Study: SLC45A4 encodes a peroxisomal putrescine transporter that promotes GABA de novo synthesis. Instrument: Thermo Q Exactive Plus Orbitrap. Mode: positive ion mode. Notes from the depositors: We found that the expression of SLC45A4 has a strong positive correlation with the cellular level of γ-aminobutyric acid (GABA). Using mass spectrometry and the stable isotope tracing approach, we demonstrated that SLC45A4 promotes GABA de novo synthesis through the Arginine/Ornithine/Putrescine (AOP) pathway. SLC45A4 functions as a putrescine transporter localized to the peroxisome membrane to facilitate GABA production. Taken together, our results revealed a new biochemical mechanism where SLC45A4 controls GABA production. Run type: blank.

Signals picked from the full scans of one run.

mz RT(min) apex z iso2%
582.206 1.20 3.6e5 1 37
445.119 1.20 2.0e5 - -
743.238 1.20 9.3e4 - -
634.149 1.20 9.2e4 - -
554.175 1.21 2.2e6 1 30
371.100 1.21 5.0e5 1 19
223.063 1.21 3.6e5 - -
509.188 1.21 1.2e5 - -
575.104 1.21 1.2e5 1 45
647.457 1.21 8.8e4 1 -
669.220 1.21 8.4e4 1 49
539.145 1.21 6.8e4 1 -
651.121 1.21 5.4e4 - -
149.045 1.21 5.4e4 - -
484.253 1.21 5.1e4 - -
480.156 1.21 1.3e6 1 25
485.112 1.21 3.9e5 1 24
559.130 1.21 2.9e5 1 34
336.237 1.21 1.3e5 - -
313.161 1.21 1.2e5 - -
537.148 1.21 1.1e5 - -
190.071 1.21 8.5e4 - -
510.185 1.21 7.8e4 - -
355.069 1.21 7.0e4 - -
613.163 1.21 5.7e4 - -
427.067 1.21 5.6e4 - -
519.137 1.21 5.0e4 - -
463.130 1.22 6.7e5 1 23
446.120 1.22 8.2e4 - -
536.164 1.22 4.9e4 - -
389.111 1.23 5.0e5 1 -
508.188 1.23 2.9e5 - -
297.082 1.23 2.5e5 - -
501.086 1.23 1.1e5 1 39
406.138 1.23 2.4e5 1 20
308.206 1.24 5.2e5 1 -
291.179 1.24 2.1e5 1 -
280.174 1.24 1.4e5 - -
434.169 1.24 6.0e4 - -
411.093 1.24 2.3e5 1 17
391.107 1.24 9.6e4 - -
435.315 1.24 8.4e4 - -
414.214 1.24 8.0e4 - -
398.241 1.25 5.9e5 1 -
393.285 1.26 4.6e6 1 4
421.316 1.26 1.4e6 1 4
376.258 1.26 6.3e5 1 -
434.312 1.26 3.4e5 - -
429.961 1.30 6.4e4 - -
554.904 1.34 1.1e5 - -
571.931 1.34 6.5e4 - -
293.195 1.35 5.0e4 - -
109.101 1.36 1.1e5 - -
351.001 1.38 8.4e4 - -
304.284 1.38 7.9e4 - -
331.208 1.38 5.8e4 - -
244.263 1.38 5.7e4 - -
274.170 1.38 5.3e4 - -
286.948 1.39 6.2e4 - -
230.247 1.39 5.1e4 - -
304.007 1.40 1.8e5 - -
280.979 1.40 6.3e4 - -
442.961 1.40 5.5e4 - -
270.001 1.40 5.3e4 - -
266.974 1.41 1.2e5 - -
444.984 1.41 5.4e4 - -
438.942 1.41 5.3e4 - -
201.073 1.41 4.9e4 - -
215.125 1.41 8.3e5 - -
266.172 1.41 6.8e4 - -
298.994 1.42 8.6e4 - -
166.048 1.42 6.8e4 - -
393.351 1.42 6.5e4 - -
226.047 1.42 5.7e4 - -
239.018 1.42 5.7e4 - -
207.078 1.42 5.6e4 - -
344.984 1.42 1.6e6 1 -
199.039 1.42 3.8e5 - -
263.984 1.42 3.8e5 1 -
239.665 1.42 1.7e5 - -
255.980 1.42 1.0e5 - -
240.002 1.42 8.0e4 - -
365.018 1.42 7.1e4 - -
427.990 1.42 6.3e4 - -
154.645 1.42 5.7e4 - -
264.977 1.42 5.2e4 - -
363.954 1.42 4.9e4 - -
502.973 1.43 3.2e5 - -
282.013 1.43 3.1e5 - -
126.022 1.43 1.0e5 - -
216.128 1.43 8.3e4 - -
115.131 1.43 8.2e4 - -
578.958 1.43 7.4e4 - -
325.036 1.43 5.7e4 - -
217.104 1.43 7.1e5 1 -
249.001 1.43 2.6e5 - -
183.061 1.43 1.8e5 - -
281.951 1.43 1.6e5 - -
168.154 1.43 1.4e5 - -
160.181 1.43 1.3e5 - -
167.055 1.43 1.2e5 - -
261.130 1.43 1.1e5 - -
208.075 1.43 9.5e4 - -
340.996 1.43 9.4e4 - -
322.005 1.43 8.1e4 - -
508.990 1.43 5.6e4 - -
222.054 1.44 1.9e6 1 -
206.027 1.44 1.5e6 1 -
339.017 1.44 5.1e5 1 -
379.993 1.44 4.5e5 - -
166.054 1.44 3.7e5 - -
183.024 1.44 1.9e5 - -
486.995 1.44 1.7e5 1 -
281.029 1.44 1.3e5 - -
307.062 1.44 1.0e5 - -
455.979 1.44 7.0e4 - -
562.981 1.44 6.5e4 - -
300.023 1.44 6.1e4 - -
316.001 1.44 5.5e4 - -
342.960 1.44 5.2e4 - -
356.989 1.44 5.2e4 - -
263.031 1.44 5.1e4 - -
206.077 1.44 5.7e5 - -
223.008 1.44 5.6e5 - -
231.254 1.44 2.5e5 1 -
115.117 1.44 1.7e5 - -
496.956 1.44 1.7e5 - -
183.032 1.44 9.7e4 - -
159.970 1.44 9.1e4 - -
141.998 1.44 7.2e4 - -
406.989 1.44 6.4e4 - -
503.976 1.44 5.8e4 - -
180.978 1.45 4.2e6 1 1
247.003 1.45 1.7e6 1 2
174.149 1.45 1.2e6 1 -
297.990 1.45 9.7e5 - -
124.024 1.45 6.6e5 1 -
129.139 1.45 4.4e5 - -
141.005 1.45 4.1e5 1 -
107.120 1.45 3.3e5 - -
91.441 1.45 1.1e5 - -
129.649 1.45 1.1e5 - -
129.052 1.45 9.3e4 - -
584.975 1.45 9.2e4 - -
325.018 1.45 7.0e4 - -
189.018 1.45 6.6e4 - -
166.667 1.46 5.1e6 - -
203.223 1.46 2.4e6 1 -
100.112 1.46 1.8e6 - -
173.078 1.46 1.0e6 1 -
114.128 1.46 1.0e6 - -
165.001 1.46 2.5e5 - -
184.971 1.46 1.0e5 - -
92.071 1.46 8.9e4 - -
215.977 1.46 7.3e4 - -
324.987 1.46 5.9e4 - -
146.165 1.46 8.2e6 1 -
420.970 1.46 8.3e5 1 -
159.185 1.46 4.3e5 1 -
392.347 1.46 2.8e5 - -
256.964 1.46 1.9e5 - -
106.086 1.46 1.8e5 - -
225.997 1.46 1.7e5 - -
139.018 1.46 1.1e5 - -
299.970 1.46 1.1e5 - -
97.992 1.46 9.9e4 - -
265.176 1.46 7.5e4 - -
568.998 1.46 6.3e4 - -
237.944 1.46 6.2e4 - -
224.000 1.46 5.9e4 - -
301.983 1.46 5.5e4 - -
322.196 1.46 5.3e4 - -
338.967 1.47 1.1e6 - -
404.992 1.47 4.3e5 1 -
187.191 1.47 4.2e5 - -
323.039 1.47 4.1e5 1 -
411.009 1.47 1.7e5 - -
480.978 1.47 1.2e5 1 -
168.051 1.47 9.0e4 - -
362.982 1.47 7.8e4 - -
440.002 1.47 7.2e4 - -
72.081 1.47 5.9e4 - -
195.044 1.47 4.8e4 - -
364.016 1.47 3.1e5 - -
101.116 1.47 1.1e5 - -
183.011 1.47 9.7e4 - -
348.038 1.47 6.2e4 - -
344.227 1.47 5.3e4 - -
586.941 1.47 5.1e4 - -
283.015 1.47 4.8e4 - -
241.049 1.48 4.4e6 - -
167.169 1.48 1.0e6 2 -
322.989 1.48 3.9e5 1 -
208.024 1.48 2.3e5 - -
143.995 1.48 2.1e5 - -
358.011 1.48 1.3e5 - -
147.162 1.48 1.1e5 - -
398.988 1.48 7.7e4 - -
84.081 1.48 6.1e4 - -
116.986 1.48 5.7e4 - -
